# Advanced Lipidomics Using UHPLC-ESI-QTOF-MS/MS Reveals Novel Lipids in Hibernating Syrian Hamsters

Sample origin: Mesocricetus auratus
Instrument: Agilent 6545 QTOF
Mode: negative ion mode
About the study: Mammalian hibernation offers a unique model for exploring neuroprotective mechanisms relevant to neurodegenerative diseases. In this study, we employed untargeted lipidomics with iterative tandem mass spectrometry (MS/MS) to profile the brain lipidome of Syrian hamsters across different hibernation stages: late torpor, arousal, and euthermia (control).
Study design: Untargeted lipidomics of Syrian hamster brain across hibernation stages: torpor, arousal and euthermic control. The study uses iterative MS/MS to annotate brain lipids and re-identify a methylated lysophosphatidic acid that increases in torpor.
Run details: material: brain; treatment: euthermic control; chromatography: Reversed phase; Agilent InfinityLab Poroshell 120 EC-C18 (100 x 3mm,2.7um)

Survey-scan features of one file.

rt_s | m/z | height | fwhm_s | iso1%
246 | 309.280 | 1.6e6 | 4 | 20
249 | 399.311 | 1.2e5 | 3 | 21
252 | 417.323 | 1.7e6 | 3 | 21
252 | 393.277 | 4.1e4 | 4 | 23
252 | 377.306 | 2.2e4 | 4 | 22
252 | 641.571 | 1.6e4 | 4 | 43
252 | 613.540 | 9.4e3 | 4 | 34
255 | 475.342 | 3.2e4 | 3 | 32
255 | 493.352 | 2.1e4 | 4 | 31
256 | 940.000 | 2.1e4 | 45 | -
257 | 443.337 | 1.6e4 | 3 | 27
258 | 377.307 | 4.9e4 | 6 | 20
259 | 325.184 | 2.0e4 | 6 | 22
259 | 441.264 | 1.8e4 | 4 | 29
259 | 613.541 | 1.1e4 | 6 | 36
259 | 417.325 | 5.6e6 | 5 | 36
259 | 393.278 | 1.4e5 | 4 | 21
259 | 335.295 | 3.3e4 | 5 | 24
259 | 122.969 | 3.1e4 | 6 | -
259 | 403.304 | 3.1e4 | 4 | 30
259 | 425.306 | 2.4e4 | 4 | 24
259 | 277.184 | 2.1e4 | 6 | 16
259 | 311.168 | 1.7e4 | 6 | 16
259 | 723.596 | 1.7e4 | 3 | 44
259 | 141.016 | 1.7e4 | 188 | 6
259 | 291.199 | 1.7e4 | 6 | 20
259 | 641.572 | 1.5e4 | 7 | 44
259 | 339.199 | 1.4e4 | 6 | 28
259 | 305.215 | 1.4e4 | 6 | 18
259 | 423.310 | 1.3e4 | 4 | -
261 | 431.317 | 1.1e4 | 4 | 32
263 | 467.303 | 2.6e4 | 90 | 37
263 | 297.279 | 6.9e4 | 4 | 22
264 | 443.337 | 6.6e4 | 3 | 25
264 | 495.368 | 9.0e3 | 3 | 36
266 | 465.307 | 1.5e4 | 119 | -
266 | 511.340 | 1.5e4 | 2 | 34
267 | 459.326 | 1.4e4 | 30 | -
268 | 323.295 | 1.4e4 | 4 | 26
280 | 431.337 | 2.8e4 | 4 | 23
287 | 311.295 | 1.6e5 | 4 | 19
287 | 401.327 | 2.3e4 | 4 | 30
292 | 337.311 | 2.4e5 | 4 | 20
296 | 445.353 | 3.8e4 | 3 | 28
296 | 834.585 | 1.0e4 | 5 | 42
302 | 1063.027 | 2.3e4 | 4 | 113
302 | 1074.017 | 1.5e4 | 4 | 110
303 | 363.326 | 2.7e4 | 4 | 28
305 | 421.308 | 1.1e4 | 4 | 27
305 | 445.354 | 4.0e5 | 4 | 27
305 | 405.338 | 9.2e3 | 4 | 24
309 | 471.368 | 1.8e4 | 4 | 25
311 | 850.581 | 2.0e4 | 5 | 49
311 | 834.585 | 1.1e4 | 7 | 50
315 | 325.311 | 1.9e4 | 4 | 22
319 | 351.326 | 3.4e4 | 4 | 23
325 | 928.470 | 1.1e4 | 5 | 101
325 | 468.282 | 1.0e4 | 75 | -
330 | 917.479 | 3.6e4 | 9 | 94
331 | 958.481 | 1.1e4 | 5 | 96
333 | 778.513 | 2.3e4 | 4 | 45
338 | 940.000 | 2.3e4 | 168 | -
345 | 804.529 | 2.7e4 | 5 | 42
348 | 339.326 | 5.3e4 | 5 | 24
350 | 881.517 | 2.7e4 | 4 | 45
351 | 365.342 | 4.6e4 | 5 | 27
360 | 857.519 | 2.0e5 | 4 | 43
360 | 939.520 | 1.4e4 | 5 | 53
367 | 473.384 | 3.9e4 | 5 | 27
369 | 883.534 | 7.8e4 | 6 | 47
370 | 1544.868 | 2.5e4 | 5 | 83
370 | 100.933 | 2.3e4 | 190 | -
372 | 769.502 | 2.2e4 | 5 | 46
381 | 822.541 | 1.3e5 | 5 | 41
386 | 353.342 | 1.3e4 | 7 | 28
396 | 806.547 | 3.7e5 | 5 | 49
396 | 888.548 | 1.0e4 | 5 | 49
407 | 809.517 | 1.2e4 | 6 | 45
416 | 835.534 | 4.0e4 | 8 | 45
418 | 909.549 | 2.5e4 | 6 | 48
420 | 790.538 | 9.2e3 | 7 | 54
422 | 119.036 | 1.2e4 | 171 | -
423 | 808.561 | 4.6e4 | 6 | 45
426 | 568.494 | 1.7e4 | 7 | 38
427 | 861.549 | 1.1e4 | 7 | -
431 | 761.581 | 2.9e4 | 10 | 43
431 | 367.357 | 2.4e4 | 8 | 29
431 | 967.552 | 2.3e4 | 6 | 50
431 | 1049.554 | 9.2e3 | 6 | 54
434 | 596.472 | 5.3e4 | 5 | 38
434 | 775.510 | 2.5e4 | 4 | 45
435 | 933.549 | 5.0e4 | 4 | 42
435 | 123.968 | 1.2e4 | 7 | -
435 | 932.551 | 9.2e3 | 4 | -
435 | 885.552 | 2.5e6 | 4 | 50
435 | 747.519 | 3.1e5 | 5 | 42
435 | 122.969 | 2.6e5 | 7 | -
436 | 856.511 | 8.1e4 | 9 | 44
436 | 820.560 | 4.6e4 | 5 | 49
436 | 453.352 | 4.3e4 | 4 | 28
436 | 818.533 | 2.1e4 | 5 | 54
436 | 291.199 | 1.8e4 | 8 | 20
436 | 452.355 | 9.6e3 | 5 | -
436 | 862.567 | 9.3e3 | 4 | 48
436 | 834.531 | 8.7e5 | 6 | 53
436 | 938.514 | 3.8e4 | 8 | 51
436 | 325.184 | 2.8e4 | 6 | 20
436 | 311.168 | 2.5e4 | 6 | 17
436 | 499.355 | 1.6e4 | 7 | -
436 | 305.215 | 1.5e4 | 7 | 18
437 | 760.514 | 1.7e5 | 5 | 40
437 | 277.184 | 2.3e4 | 8 | 17
437 | 339.199 | 1.7e4 | 6 | 23
437 | 764.544 | 1.5e4 | 6 | 45
438 | 782.495 | 1.4e4 | 9 | -
438 | 776.542 | 1.3e4 | 4 | 47
438 | 1020.516 | 1.1e4 | 10 | 59
438 | 740.567 | 9.3e3 | 5 | 49
438 | 826.583 | 1.4e4 | 4 | 44
438 | 803.563 | 9.6e3 | 5 | 65
439 | 479.323 | 3.6e4 | 13 | 34
439 | 118.924 | 3.0e4 | 10 | -
440 | 832.549 | 1.7e4 | 6 | 51
442 | 735.540 | 8.9e3 | 5 | 53
444 | 594.510 | 9.9e4 | 6 | 37
444 | 946.578 | 1.4e4 | 7 | 53
445 | 864.575 | 6.4e4 | 7 | 49
447 | 773.532 | 1.0e4 | 13 | 49
450 | 787.596 | 1.5e4 | 7 | 46
451 | 797.533 | 1.9e4 | 6 | 44
451 | 790.560 | 5.7e4 | 8 | 43
452 | 786.528 | 5.2e4 | 13 | 45
452 | 872.563 | 1.2e4 | 8 | 53
452 | 808.510 | 1.1e4 | 14 | -
456 | 784.549 | 1.7e4 | 7 | 47
458 | 762.508 | 3.0e5 | 7 | 44
458 | 926.513 | 1.1e4 | 8 | 51
458 | 844.510 | 3.5e4 | 7 | 46
459 | 808.548 | 1.9e4 | 6 | 43
459 | 810.528 | 1.3e4 | 17 | 47
462 | 850.571 | 3.5e4 | 7 | 45
464 | 840.576 | 1.1e5 | 8 | 48
464 | 922.578 | 2.1e4 | 8 | 50
468 | 876.587 | 4.1e4 | 7 | 53
469 | 788.523 | 5.2e4 | 8 | 45
475 | 866.590 | 1.8e4 | 10 | 53
477 | 816.575 | 4.0e4 | 10 | 46
478 | 738.508 | 1.2e5 | 7 | 39
478 | 687.496 | 1.5e4 | 8 | 42
478 | 898.578 | 9.6e3 | 9 | 50
478 | 820.510 | 1.7e4 | 8 | 45
480 | 795.529 | 1.5e4 | 7 | 44
484 | 834.576 | 6.3e4 | 7 | 45
485 | 876.586 | 1.3e4 | 8 | 53
487 | 902.602 | 2.2e4 | 7 | 53
488 | 860.592 | 4.5e4 | 7 | 46
491 | 846.525 | 1.2e4 | 9 | 53
492 | 764.523 | 7.4e4 | 8 | 41
492 | 821.545 | 2.5e4 | 9 | 46
501 | 852.587 | 1.1e4 | 8 | 51
501 | 837.547 | 8.8e3 | 28 | 45
502 | 804.574 | 9.8e3 | 10 | 51
506 | 473.400 | 1.7e5 | 10 | 29
507 | 768.554 | 2.2e4 | 10 | 47
507 | 878.602 | 9.8e3 | 8 | 53
509 | 886.608 | 7.2e4 | 7 | 47
509 | 910.518 | 9.4e3 | 9 | 58
510 | 746.513 | 2.1e5 | 8 | 47
510 | 828.515 | 2.6e4 | 9 | 51
510 | 836.544 | 1.4e4 | 20 | -
517 | 863.565 | 3.2e4 | 9 | 49
520 | 890.602 | 1.4e4 | 8 | 53
521 | 940.000 | 2.2e4 | 93 | -
522 | 118.924 | 1.4e4 | 57 | -
523 | 836.592 | 3.3e4 | 8 | 46
523 | 854.530 | 1.1e4 | 10 | 52
523 | 772.528 | 7.0e4 | 10 | 46
524 | 902.565 | 1.1e4 | 8 | -
525 | 856.575 | 1.7e4 | 8 | 54
525 | 884.607 | 1.0e4 | 9 | 57
525 | 742.584 | 1.9e5 | 8 | 42
525 | 805.579 | 9.8e4 | 7 | 44
525 | 828.599 | 4.2e4 | 7 | 41
525 | 808.592 | 1.8e4 | 7 | 42
526 | 778.560 | 5.9e4 | 7 | 45
526 | 802.604 | 3.9e4 | 8 | 50
527 | 862.607 | 1.8e4 | 7 | -
527 | 764.522 | 1.7e4 | 8 | 44
528 | 863.610 | 9.0e3 | 8 | 40
530 | 748.528 | 1.3e4 | 8 | 51
535 | 599.500 | 9.3e4 | 7 | 35
535 | 572.481 | 3.5e4 | 7 | 37
535 | 622.520 | 2.0e4 | 8 | 40
535 | 804.515 | 1.5e4 | 7 | 54
535 | 596.527 | 4.7e5 | 8 | 39
535 | 536.504 | 3.4e4 | 8 | 33
535 | 650.497 | 3.3e4 | 8 | 38
537 | 722.513 | 1.2e5 | 10 | 38
539 | 953.618 | 1.2e4 | 7 | 53
540 | 871.615 | 3.5e4 | 7 | 46
